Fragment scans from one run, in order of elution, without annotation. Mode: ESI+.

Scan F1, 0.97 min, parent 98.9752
<x>98.9743</x>
<height>999</height>

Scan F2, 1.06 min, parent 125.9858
<x>116.9701 115.0243 102.9704 84.9602</x>
<height>137 42 222 999</height>

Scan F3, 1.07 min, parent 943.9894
<x>943.9915 868.9722 858.4104 846.3077 759.5026 727.1285 710.0847 673.9270 646.1727 607.6582 598.2905 552.9720 551.8994 543.4791 532.9917 522.0693 465.5581 446.9772 441.9711 437.9673 412.0646 313.2000 291.0645 251.8899 241.0047 239.0009 173.1285 137.0419</x>
<height>999 37 41 35 34 49 38 37 44 40 35 37 44 38 43 38 38 41 37 35 49 34 102 35 34 38 37 63</height>

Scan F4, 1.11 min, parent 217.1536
<x>217.1514 202.1366 199.1149 196.0100 193.9820 193.0118 192.9792 191.9966 176.0271 175.1308 174.9894 174.9527 173.9842 173.1281 156.9722 155.9740 150.9698 149.1336 136.0799 134.9588 133.9553 132.9602 132.0990 129.9939 128.0679 118.0896 111.9885 98.0596</x>
<height>999 79 55 50 59 113 153 109 50 68 115 52 425 201 76 355 170 48 48 50 59 290 89 61 65 74 50 54</height>

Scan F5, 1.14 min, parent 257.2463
<x>257.2449 237.9074 232.9426 230.2170 221.0150 218.9368 215.9990 214.9888 209.9863 201.9434 192.9792 192.1776 191.9682 187.0721 174.9830 174.9606 173.9842 167.1124 158.9301 157.9750 156.9741 155.9724 152.0954 142.9495 132.9572 125.0936 99.1178 85.1010</x>
<height>999 145 149 131 105 136 175 232 118 162 105 162 350 193 219 184 894 136 110 110 298 342 136 180 430 114 145 110</height>

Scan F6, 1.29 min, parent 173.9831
<x>173.9834 168.9782 167.9633 165.1167 165.0020 162.9607 158.9340 155.9724 152.9424 150.9658 149.9848 149.9592 142.9525 132.9579 131.9621 131.9313 130.9625 129.9938 128.0726 114.9523 112.9876 112.9566 111.9839 101.9424 101.0217 97.0699 90.9400 86.1001</x>
<height>999 61 128 120 59 64 59 437 86 307 59 56 263 709 56 64 123 61 61 96 71 59 137 64 52 59 79 61</height>

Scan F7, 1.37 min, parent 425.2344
<x>425.2315 423.2192 395.1034 370.8882 366.2011 364.0767 363.2006 355.1869 340.2346 337.2206 337.1730 336.2266 335.1642 330.8748 316.1388 314.9564 311.2998 285.0765 263.2243 256.0753 206.1137 197.0273 178.9970 177.0388 160.9896 132.9458 129.1030 81.0684</x>
<height>999 634 85 95 85 82 77 326 95 87 100 82 182 90 82 82 121 98 98 87 92 74 234 74 226 90 80 82</height>

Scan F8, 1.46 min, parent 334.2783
<x>334.2769 332.2652 331.1367 329.8936 324.2545 289.2526 288.1053 279.9709 274.0668 268.1326 250.8376 243.1553 227.1091 223.0912 217.0816 214.1117 205.1922 194.1255 189.0856 187.1073 181.1256 158.9964 158.0811 158.0255 133.0474 112.0467 97.0988 84.9961</x>
<height>999 888 105 96 121 93 80 93 93 89 77 93 99 89 80 93 105 83 105 80 77 83 99 77 93 86 89 102</height>

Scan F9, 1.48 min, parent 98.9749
<x>98.9751 90.9403 87.9922</x>
<height>999 69 115</height>

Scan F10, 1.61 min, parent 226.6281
<x>221.1042 215.0210 208.1162 207.1117 204.0204 197.1322 189.1608 185.9783 184.9786 183.0222 175.0980 159.0761 158.0157 147.1075 144.0795 143.9544 141.9687 139.9993 138.0908 130.0888 120.0801 116.0024 111.0934 93.0709 86.0993 84.9508 84.0831 83.0629</x>
<height>143 148 143 413 164 156 122 135 126 219 118 325 118 148 114 190 219 223 215 152 999 135 181 228 278 148 164 122</height>

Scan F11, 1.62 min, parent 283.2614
<x>283.2617 277.1113 257.2453 246.1542 242.1346 237.2157 221.2253 219.2088 219.1889 213.0969 191.1827 188.0768 171.0774 153.0392 149.1146 147.1099 135.1181 134.0564 125.1342 121.1025 120.0773 102.0574 101.9915 95.0495 89.0606 86.0979 85.1008 84.0804</x>
<height>252 48 456 48 54 104 52 117 63 73 43 61 46 999 59 66 127 42 55 58 47 48 55 43 108 70 55 42</height>

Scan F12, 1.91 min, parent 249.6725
<x>248.1555 248.1129 230.0987 228.1789 228.0439 227.1730 216.0855 215.0822 214.0757 213.1237 203.0758 202.0639 200.1806 199.1792 196.0957 194.1292 185.1015 175.1182 167.9081 161.0649 158.0941 156.0750 140.0825 129.1035 116.0705 112.0869 87.1011 86.0962</x>
<height>13 293 33 46 15 302 27 11 27 14 16 16 90 930 13 20 14 306 12 11 25 10 31 24 42 38 41 999</height>

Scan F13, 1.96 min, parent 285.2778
<x>285.2790 275.2605 258.2502 257.2497 257.2170 246.1086 244.1588 229.1627 227.1105 227.0474 215.1435 208.0689 173.0951 171.1095 171.0403 170.0934 166.0638 155.0814 147.1117 143.1189 142.0871 137.1357 136.0750 129.1014 127.0835 110.0706 89.0422 86.0951</x>
<height>960 147 140 999 126 154 150 133 161 133 238 147 196 203 143 213 136 171 297 409 458 168 185 269 251 349 147 182</height>

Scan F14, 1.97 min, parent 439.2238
<x>439.2234 430.2257 424.1447 396.1483 389.6873 378.1375 356.1457 355.1690 354.6743 354.1708 352.1904 331.1677 286.1508 267.1095 244.1661 227.0999 215.1376 203.1000 199.1061 172.1164 171.1112 169.1313 156.0771 143.1169 129.1012 127.0876 110.0703 86.0967</x>
<height>291 30 40 77 61 47 81 67 400 999 39 47 34 48 35 102 177 37 42 33 297 36 49 191 87 44 62 29</height>

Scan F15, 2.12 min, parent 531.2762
<x>531.2815 529.2940 529.2502 529.2189 528.2589 528.2155 521.7662 521.2672 459.2568 412.1709 401.1433 390.1376 313.1862 298.1351 290.0802 288.0810 244.1658 244.0932 229.1553 229.1172 216.0971 215.1407 201.1217 189.0838 160.0780 129.0998 127.0393 86.0951</x>
<height>999 310 236 290 279 220 142 173 129 107 123 123 127 105 115 123 255 107 458 129 111 148 220 121 103 144 105 331</height>

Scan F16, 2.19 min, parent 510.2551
<x>510.2549 508.2544 507.7876 507.7557 507.2632 502.2447 501.2344 486.2450 447.2165 418.6859 409.2128 374.1679 373.1689 345.1799 260.0811 259.1019 240.1352 231.0924 203.0644 194.0800 175.0699 167.0403 157.0591 147.1111 143.1163 136.0770 129.1014 86.0981</x>
<height>999 113 78 79 87 62 92 127 79 69 64 70 235 145 132 79 64 61 203 63 127 70 93 78 71 66 83 116</height>

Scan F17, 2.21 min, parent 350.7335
<x>350.7360 349.1890 349.1227 342.1691 328.0563 267.1820 244.1621 243.1306 225.1698 213.1578 207.1058 185.1616 185.0894 183.1102 182.0809 165.0540 159.0743 158.0953 157.0954 146.0594 139.0831 136.0768 129.1035 120.0781 116.0680 110.0713 86.0955 84.0826</x>
<height>350 260 228 168 158 151 284 179 193 305 165 186 305 294 284 151 175 214 182 182 277 151 242 326 235 231 999 158</height>

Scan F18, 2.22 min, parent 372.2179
<x>372.2135 370.1874 369.8615 368.9732 366.9538 328.7044 311.0179 297.1561 272.1513 256.1616 248.1530 229.1533 215.1308 201.1221 186.1227 185.1286 174.1333 173.1281 171.1087 166.0850 159.0732 143.1176 130.0860 129.1019 120.0764 102.0502 86.0956 84.0430</x>
<height>539 111 115 107 124 129 118 211 124 107 111 349 140 637 222 146 273 999 104 127 133 264 175 380 127 162 648 135</height>

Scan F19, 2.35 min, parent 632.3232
<x>632.3185 630.3364 630.3012 630.2491 629.8243 629.3373 625.8072 610.2393 553.2739 484.7484 475.4950 472.2250 448.6692 402.1696 329.0954 328.2198 304.1464 286.1326 284.1244 272.1194 260.0854 227.1011 201.1212 172.1090 171.1103 159.0762 147.1160 120.0814</x>
<height>999 234 326 198 163 418 223 191 166 159 166 174 163 234 205 283 170 269 159 163 482 174 166 177 181 209 209 290</height>

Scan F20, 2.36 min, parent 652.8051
<x>652.8045 650.3392 650.2951 650.2520 649.8660 579.2738 544.1980 541.2565 516.2211 513.2695 480.2896 359.1283 314.1686 299.1674 299.0842 287.1208 244.1387 236.0411 226.1176 215.1365 213.0860 195.0772 171.1082 147.1088 141.1051 129.1018 125.0697 86.0948</x>
<height>999 169 125 135 135 130 109 117 114 143 112 164 166 114 132 117 125 130 164 130 262 291 176 109 270 327 132 171</height>

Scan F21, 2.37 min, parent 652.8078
<x>652.8127 650.8340 650.3448 650.3058 643.9568 632.5385 578.7806 576.9877 560.2241 549.5654 529.6541 520.2986 519.2808 452.5084 442.2009 429.7596 413.1682 377.1643 355.0942 342.1336 241.0772 240.1330 219.0872 215.1415 209.0981 184.0753 101.0774 86.0967</x>
<height>999 107 179 204 126 145 104 129 110 102 134 102 118 107 107 115 102 115 107 230 185 147 102 195 126 102 118 287</height>

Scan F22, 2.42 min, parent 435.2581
<x>435.2601 433.2585 433.1938 379.7097 375.2167 330.1831 329.6873 329.1830 318.1503 265.1502 264.1394 263.1393 233.1486 228.1033 221.0718 213.1599 204.1335 201.1221 199.1075 186.1684 185.1647 173.1254 167.0817 158.0322 125.0318 120.0778 104.0510 86.0966</x>
<height>389 246 243 145 171 179 333 999 185 232 255 907 174 131 131 577 182 350 160 137 479 182 160 143 168 196 148 658</height>

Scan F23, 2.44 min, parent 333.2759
<x>331.2610 331.2121 328.8748 323.1850 320.2424 309.0750 297.1830 286.1407 285.1685 263.1370 241.0790 217.0993 203.1400 187.1413 185.1228 176.1056 173.1300 171.1091 158.1065 155.0508 151.0840 149.0623 136.0362 132.0158 129.1017 120.0789 115.0713 86.0964</x>
<height>999 350 265 273 359 239 231 231 256 231 273 256 504 341 359 248 290 572 265 290 239 256 265 290 623 282 239 760</height>

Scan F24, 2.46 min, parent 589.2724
<x>589.2693 587.7598 587.3281 586.8082 586.2957 567.2507 542.3070 531.8061 511.2559 363.1128 351.1293 299.1721 229.1505 227.1129 221.1125 215.1337 201.0883 189.0800 187.1093 185.1279 185.0903 157.1363 155.0854 141.0635 132.1026 120.0801 120.0633 86.0959</x>
<height>999 147 468 200 400 141 154 144 177 151 157 147 265 236 144 147 170 164 147 370 147 314 147 183 167 187 144 183</height>

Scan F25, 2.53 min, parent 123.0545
<x>123.0563 115.9407 113.9606 109.9434 99.9451 79.0191 78.0364</x>
<height>999 80 73 77 70 118 118</height>

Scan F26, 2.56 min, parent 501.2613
<x>501.2576 499.2798 498.7456 498.2654 496.2914 466.0079 396.1901 365.1106 284.1601 271.1565 258.1157 245.2039 243.1611 231.0970 226.1161 215.1401 201.1507 201.1245 173.1310 173.0943 162.9228 136.0723 129.1022 120.0795 107.0512 86.0988 84.0825 84.0435</x>
<height>999 281 291 277 370 230 220 220 206 253 291 239 281 347 216 244 235 370 235 291 202 277 642 338 211 563 239 253</height>

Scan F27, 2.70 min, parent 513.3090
<x>513.3105 511.2796 510.2731 508.5075 508.0214 505.9527 505.2771 504.3051 476.2917 404.2153 337.2291 314.1715 302.1708 299.1100 278.1523 249.1187 231.1002 226.1144 187.1109 171.1132 157.1018 143.1158 136.0757 136.0617 129.1044 120.0791 110.0699 86.0949</x>
<height>999 212 167 292 191 171 160 223 167 153 181 198 171 157 191 167 171 160 150 178 178 195 188 198 296 310 244 477</height>

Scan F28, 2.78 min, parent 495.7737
<x>495.7715 494.2682 494.2055 493.7835 493.2924 493.2407 488.7838 485.7773 466.2412 454.0076 435.2472 281.1416 275.1646 272.1570 253.1649 243.1353 243.0900 213.1602 178.1057 166.0842 143.1152 136.0734 129.1004 120.0790 118.0887 104.0527 102.0527 86.0963</x>
<height>681 363 237 429 575 383 227 257 257 232 257 237 282 404 262 232 308 288 222 227 257 353 999 368 313 303 247 671</height>

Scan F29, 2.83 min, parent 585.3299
<x>585.3262 583.8230 583.7769 583.3066 582.2869 581.9869 529.3356 508.5061 468.7077 428.2866 343.1645 300.1946 272.1618 263.1126 249.1127 244.1617 230.1474 230.0742 229.1467 186.0860 185.0912 178.1325 173.1275 141.1049 129.1012 118.0901 86.0978 84.0470</x>
<height>999 380 168 261 159 174 162 221 152 199 386 355 177 193 162 218 190 632 171 149 302 156 156 156 517 149 517 165</height>

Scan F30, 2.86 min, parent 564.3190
<x>564.3191 562.3029 562.2490 562.2260 562.0450 561.2996 561.2319 546.3190 505.8165 451.4927 394.1598 358.1742 347.1719 342.1100 286.1741 270.1106 253.1362 245.0795 229.1152 226.1510 217.0776 193.0939 173.0840 170.1350 136.0741 129.0995 120.0803 102.0542</x>
<height>999 253 130 135 118 176 178 130 116 106 169 125 113 116 128 142 106 128 120 137 130 118 108 137 132 197 217 190</height>

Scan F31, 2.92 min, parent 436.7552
<x>436.7536 435.2376 434.2329 427.7462 426.8012 422.2313 400.2302 374.2249 368.2582 335.8768 329.1913 270.1820 225.1334 201.1202 201.0883 200.1422 197.1023 195.1037 187.0950 185.1064 184.0701 173.1257 144.0775 136.0747 120.0816 116.0677 102.0543 86.0974</x>
<height>999 67 170 80 67 61 60 57 54 73 131 57 60 68 74 58 99 54 80 60 70 62 84 75 151 87 116 150</height>

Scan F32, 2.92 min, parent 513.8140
<x>513.8152 512.2390 511.5284 511.2524 454.2136 452.2987 438.9621 398.2143 319.6696 258.1396 251.1302 235.1234 229.1522 201.1196 186.0918 183.1482 178.0565 173.1260 159.0916 145.0941 139.0523 136.0731 130.0502 129.1033 129.0680 120.0806 116.0722 86.0964</x>
<height>999 236 106 202 130 116 104 116 108 125 104 118 190 243 149 164 128 104 197 104 104 176 106 113 106 188 116 221</height>

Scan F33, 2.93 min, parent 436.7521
<x>436.7546 434.2581 434.2222 428.2424 422.1809 403.2171 393.2815 370.2012 369.9281 358.1468 343.8464 326.1818 315.2002 276.0489 272.1584 232.1342 223.1463 201.1227 195.1032 193.0743 147.1115 143.0800 120.0784 110.0749 109.0993 101.0734 86.0979 84.0457</x>
<height>999 106 67 89 74 85 74 67 70 67 61 76 61 65 65 98 61 78 61 61 87 96 367 85 59 61 317 72</height>

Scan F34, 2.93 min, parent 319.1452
<x>319.1446 314.1351 302.1382 301.1701 300.1988 295.0609 288.1236 273.1243 267.1151 262.8098 246.1275 237.1623 218.0493 207.0638 200.0959 198.1275 170.0633 162.0548 160.9881 159.0912 155.1029 143.1123 132.0802 125.0614 123.0448 88.0442 86.0955 85.0823</x>
<height>999 108 101 108 144 122 119 119 144 147 144 111 183 104 104 93 104 97 93 334 115 101 216 115 108 151 201 104</height>

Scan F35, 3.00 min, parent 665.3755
<x>665.3780 663.7887 663.3280 662.7613 662.3425 659.3067 658.8419 606.8475 605.8453 603.3077 599.3445 561.6219 542.2266 486.2572 359.1994 357.1939 258.1456 243.1317 234.1318 229.1161 219.1304 201.1203 187.1491 187.1106 185.0904 155.0804 129.1036 84.0436</x>
<height>999 51 122 51 71 48 49 57 247 60 48 47 51 69 53 69 52 58 51 176 54 146 49 55 46 59 120 95</height>

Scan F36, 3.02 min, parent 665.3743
<x>665.3735 663.8681 663.3255 662.3331 587.3170 585.3012 566.9490 561.9716 547.2098 406.1752 286.1194 243.1343 240.1312 239.1122 229.1554 229.1196 227.0695 201.1193 200.1339 195.1147 169.1352 166.0871 155.0844 136.0756 129.0992 120.0783 86.0973 84.0426</x>
<height>999 164 200 230 136 131 138 143 154 128 164 138 125 136 133 164 125 161 141 146 125 172 133 213 128 456 146 123</height>

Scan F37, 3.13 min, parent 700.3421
<x>700.3477 698.4058 698.3553 697.3514 666.3446 596.6375 592.9280 575.5636 542.7281 509.2514 506.6837 495.2200 485.2792 397.0971 363.1530 356.2032 344.1470 249.1584 223.1041 203.0728 185.0527 170.0537 166.0815 155.0833 148.0766 129.0974 120.0803 86.0969</x>
<height>999 298 424 338 252 338 202 399 247 257 232 202 222 192 192 222 267 217 262 293 414 383 202 257 282 242 202 353</height>

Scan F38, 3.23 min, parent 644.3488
<x>644.3447 642.6121 642.3660 642.3113 641.3972 641.3387 641.1050 621.2855 535.2944 504.2805 417.1935 398.1668 354.1636 333.2704 331.2551 284.1132 281.0884 251.1153 233.1627 229.0998 213.1581 187.1060 175.1206 169.1325 159.0592 153.1019 129.1015 120.0750</x>
<height>999 110 158 162 101 246 108 129 133 95 133 120 115 180 110 95 92 110 101 207 228 171 92 101 115 187 92 178</height>

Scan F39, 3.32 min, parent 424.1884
<x>422.2556 422.1845 377.1370 375.1989 359.1206 341.1241 331.2032 316.0409 305.1747 304.1699 303.1689 303.1232 302.1617 299.1011 297.0881 257.1422 244.1848 241.1001 187.0997 181.1020 180.1010 180.0769 166.0863 132.1042 124.0735 117.0729 106.0578 86.0976</x>
<height>36 75 51 24 39 25 27 27 35 178 999 40 31 43 31 26 25 30 26 55 488 53 36 36 60 28 25 25</height>

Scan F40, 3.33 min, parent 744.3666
<x>744.3734 742.6564 742.3845 742.3503 741.6031 741.4379 741.3754 669.3909 620.0079 545.1080 530.2896 494.2038 410.2483 406.6528 383.2058 328.2280 303.1710 299.1386 287.0992 256.1177 247.1085 240.1361 232.0967 183.1112 145.0610 132.0819 129.1017 86.0980</x>
<height>835 342 527 712 459 329 486 356 308 301 438 294 397 294 417 376 301 301 294 308 493 376 349 349 315 287 999 479</height>

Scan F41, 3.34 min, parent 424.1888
<x>424.1858 422.2505 422.1785 407.1896 369.2248 341.2034 337.1924 326.1801 319.1166 313.1096 304.1695 303.1677 299.1457 294.1640 293.1977 281.1198 273.1933 235.1273 227.1721 225.1617 194.0020 180.1013 166.0884 147.1178 129.1003 129.0687 119.0498 95.0532</x>
<height>665 124 157 111 203 115 115 111 131 141 174 999 134 128 115 180 180 160 134 115 151 858 131 249 131 115 147 111</height>

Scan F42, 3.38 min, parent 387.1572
<x>385.2964 385.1756 373.1286 368.1676 364.7056 333.2040 333.1075 310.1889 306.1838 305.1843 303.1682 289.1781 285.1277 269.1955 219.0641 197.1312 185.0950 181.1052 180.1004 166.0832 155.0776 138.0904 137.0341 134.0930 126.0906 120.0841 116.0697 83.0839</x>
<height>31 41 60 69 33 41 31 44 54 273 64 49 32 32 34 45 33 119 999 35 30 89 30 32 50 30 50 41</height>

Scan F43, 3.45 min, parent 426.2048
<x>424.1702 421.9494 412.2246 393.1893 389.2678 389.1916 383.2515 371.2526 353.2493 352.7092 305.1869 289.1832 215.1199 213.0351 211.1482 189.1191 181.1014 180.1006 173.1216 161.1302 153.0918 147.1134 126.0932 120.0814 99.0831 86.0986 85.0837 84.0481</x>
<height>64 64 54 57 147 52 62 54 126 59 380 52 52 60 131 62 170 999 51 98 70 91 96 78 55 90 55 62</height>

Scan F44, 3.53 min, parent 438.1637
<x>438.1622 436.2385 436.1951 435.9337 435.8612 431.2336 421.1608 420.1526 419.2283 417.2224 409.1779 361.0589 254.1221 229.1556 227.1083 225.0777 221.1533 197.1302 196.1302 186.1215 183.1125 170.0585 160.0933 145.0596 136.0805 133.1037 104.9357 86.0943</x>
<height>999 71 114 81 67 136 108 173 65 126 77 65 79 98 96 65 81 73 63 75 65 67 73 63 85 65 67 110</height>

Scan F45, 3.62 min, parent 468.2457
<x>468.2486 466.2167 462.1771 413.0956 365.2248 359.7155 345.1733 344.1726 343.1744 287.1565 286.1687 285.1597 280.0682 271.1383 270.1268 246.0372 244.1458 218.0432 209.1077 195.1293 192.9612 189.1329 172.1042 171.0445 136.0804 104.0532 93.0711 86.0968</x>
<height>853 130 91 93 91 91 304 999 99 91 216 301 88 101 115 85 88 93 104 93 93 109 88 85 99 112 101 229</height>

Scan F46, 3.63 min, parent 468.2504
<x>468.2440 466.7118 465.5140 465.2357 462.5324 430.2480 428.9940 409.2549 405.1070 403.1817 389.4408 371.2203 365.1968 344.1764 339.1059 333.1750 318.1466 312.1084 285.1621 247.1612 242.1362 226.1430 214.0502 209.1298 207.0358 131.0774 127.0478 86.0976</x>
<height>825 140 145 149 140 157 153 153 136 170 157 157 157 999 140 191 179 149 213 136 179 234 136 179 140 136 145 242</height>

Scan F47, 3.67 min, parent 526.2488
<x>524.2892 524.0297 523.8908 523.5974 523.3688 523.3151 523.2889 521.9859 517.5743 483.1721 451.2353 448.9756 403.1867 360.6653 354.9455 290.1006 279.2287 243.1280 234.1549 201.0847 152.1239 151.0610 150.0565 136.0759 133.0304 129.1001 104.0526 86.0976</x>
<height>76 51 51 51 70 68 68 57 51 76 63 58 61 51 54 64 166 61 50 52 60 144 999 73 218 87 119 182</height>

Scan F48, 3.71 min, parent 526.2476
<x>526.2476 523.7971 519.3016 507.2460 482.2488 481.2483 451.2077 450.4728 427.2365 413.1533 369.2384 332.1346 279.2324 261.2172 242.1487 230.1622 229.1509 159.1229 157.1354 152.0555 151.0596 150.0568 147.1135 133.0311 129.1007 118.0880 110.0739 105.0643</x>
<height>43 79 37 42 36 65 37 53 39 36 38 41 88 41 39 35 111 41 45 46 75 999 40 255 45 42 37 46</height>

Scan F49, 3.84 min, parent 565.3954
<x>565.3943 563.3368 563.3141 562.3580 558.2854 554.0349 553.7547 507.4981 507.1609 500.2627 498.4903 483.1333 481.2510 463.2267 411.1871 305.1297 264.0682 219.0733 215.1002 207.0165 175.1142 174.9941 167.1089 158.0916 129.1018 122.0258 101.0729 86.0961</x>
<height>999 60 43 50 34 33 38 53 36 40 45 33 46 43 34 33 33 38 35 36 63 38 35 79 69 33 45 87</height>

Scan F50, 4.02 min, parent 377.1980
<x>375.2094 369.8427 335.1697 304.0932 301.1536 295.2213 277.2141 259.2060 247.1729 245.1385 227.1298 222.1896 219.1126 209.1090 199.1064 188.0737 179.1441 175.1446 163.1129 157.0958 151.0541 131.0832 122.1103 100.0828 99.0806 95.0841 83.0830 81.0738</x>
<height>164 173 136 177 191 427 999 159 136 495 141 136 127 186 177 127 331 241 136 141 154 177 159 145 363 154 145 164</height>

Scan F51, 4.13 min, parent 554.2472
<x>554.2468 552.2274 550.9559 537.2385 536.2338 531.5117 518.2292 486.1983 443.2032 442.1432 425.1961 393.1556 372.1967 359.2656 354.1879 320.1796 312.2014 299.1377 268.1488 210.0636 197.1281 175.1173 169.1331 166.0701 146.0862 115.0548 86.0958 84.0414</x>
<height>999 194 171 180 180 153 198 153 162 149 144 216 220 149 153 166 189 189 211 203 166 171 198 158 144 158 189 189</height>

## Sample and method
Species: Mus musculus
MS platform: maXis
Study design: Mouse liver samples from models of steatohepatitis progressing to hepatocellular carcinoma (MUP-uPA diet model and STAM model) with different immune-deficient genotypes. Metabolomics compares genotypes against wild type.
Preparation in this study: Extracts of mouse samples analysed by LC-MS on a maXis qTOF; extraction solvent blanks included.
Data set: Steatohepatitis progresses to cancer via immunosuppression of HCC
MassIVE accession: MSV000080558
